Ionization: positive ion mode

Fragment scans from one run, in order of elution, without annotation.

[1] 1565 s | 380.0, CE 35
m/z 310.9 : 3, 312.0 : 100.

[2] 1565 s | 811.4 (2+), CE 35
m/z 308.3 : 3, 555.3 : 2, 665.9 : 8, 666.6 : 10, 680.1 : 43, 681.0 : 10, 722.7 : 10, 723.5 : 3, 728.3 : 2, 736.6 : 100, 737.5 : 18, 787.8 : 9, 788.6 : 12, 793.2 : 5, 794.0 : 5, 801.8 : 5, 994.5 : 4, 995.5 : 2, 1065.5 : 6, 1066.5 : 5, 1164.5 : 16, 1165.5 : 11, 1166.5 : 4, 1221.6 : 6, 1222.6 : 5.

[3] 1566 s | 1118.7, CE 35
m/z 487.5 : 35, 647.9 : 34, 902.4 : 92, 1006.4 : 62, 1035.9 : 59, 1056.2 : 100, 1101.0 : 77.

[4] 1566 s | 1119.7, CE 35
m/z 574.7 : 54, 648.3 : 23, 693.3 : 100, 833.4 : 20, 890.8 : 31, 910.6 : 12, 957.5 : 18, 1035.9 : 11, 1066.7 : 75, 1073.1 : 25, 1084.4 : 19.

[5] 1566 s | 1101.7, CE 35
m/z 339.2 : 3, 372.1 : 2, 391.3 : 3, 485.3 : 16, 486.3 : 9, 504.2 : 4, 514.3 : 2, 598.4 : 3, 607.4 : 9, 632.2 : 2, 647.3 : 27, 665.2 : 100, 745.3 : 5, 834.2 : 2, 891.5 : 7, 892.5 : 3, 970.5 : 5, 988.5 : 3, 1043.5 : 19, 1083.6 : 27.

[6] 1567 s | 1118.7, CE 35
m/z 537.2 : 49, 666.6 : 47, 877.2 : 100.

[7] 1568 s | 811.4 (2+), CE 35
m/z 456.4 : 2, 666.1 : 12, 667.1 : 2, 679.8 : 21, 680.5 : 38, 722.3 : 4, 723.1 : 10, 728.1 : 4, 736.7 : 100, 737.5 : 23, 788.2 : 15, 789.1 : 5, 792.9 : 2, 793.6 : 7, 801.9 : 5, 994.5 : 2, 995.4 : 3, 1065.4 : 5, 1066.6 : 5, 1164.5 : 11, 1165.5 : 12, 1166.6 : 5, 1221.7 : 8, 1222.7 : 5, 1223.7 : 2.

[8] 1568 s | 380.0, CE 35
m/z 311.9 : 100.

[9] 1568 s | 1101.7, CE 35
m/z 339.2 : 7, 372.3 : 2, 391.2 : 4, 485.3 : 23, 486.2 : 6, 504.2 : 5, 514.3 : 3, 536.4 : 2, 598.2 : 2, 607.3 : 7, 632.3 : 5, 637.4 : 4, 647.3 : 32, 665.3 : 100, 745.4 : 3, 834.7 : 3, 875.2 : 2, 891.4 : 10, 892.4 : 7, 970.4 : 9, 988.4 : 3, 1043.3 : 20, 1083.6 : 32.

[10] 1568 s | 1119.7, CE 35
m/z 420.2 : 65, 750.5 : 36, 752.4 : 55, 777.4 : 97, 836.5 : 78, 921.3 : 37, 1033.1 : 98, 1068.1 : 27, 1073.7 : 21, 1075.3 : 100, 1091.6 : 59, 1100.9 : 98, 1102.4 : 58.

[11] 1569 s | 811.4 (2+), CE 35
m/z 666.2 : 9, 666.9 : 3, 679.8 : 9, 680.5 : 41, 681.5 : 3, 722.7 : 11, 723.6 : 3, 727.7 : 3, 728.5 : 2, 736.9 : 100, 737.9 : 3, 788.5 : 17, 793.3 : 3, 794.1 : 6, 802.3 : 3, 995.6 : 3, 1065.6 : 4, 1066.5 : 6, 1164.7 : 9, 1165.6 : 12, 1166.7 : 4, 1221.5 : 3, 1222.6 : 6, 1223.6 : 2.

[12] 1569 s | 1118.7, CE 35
m/z 391.4 : 28, 729.5 : 75, 955.8 : 65, 1082.1 : 100, 1100.0 : 92.
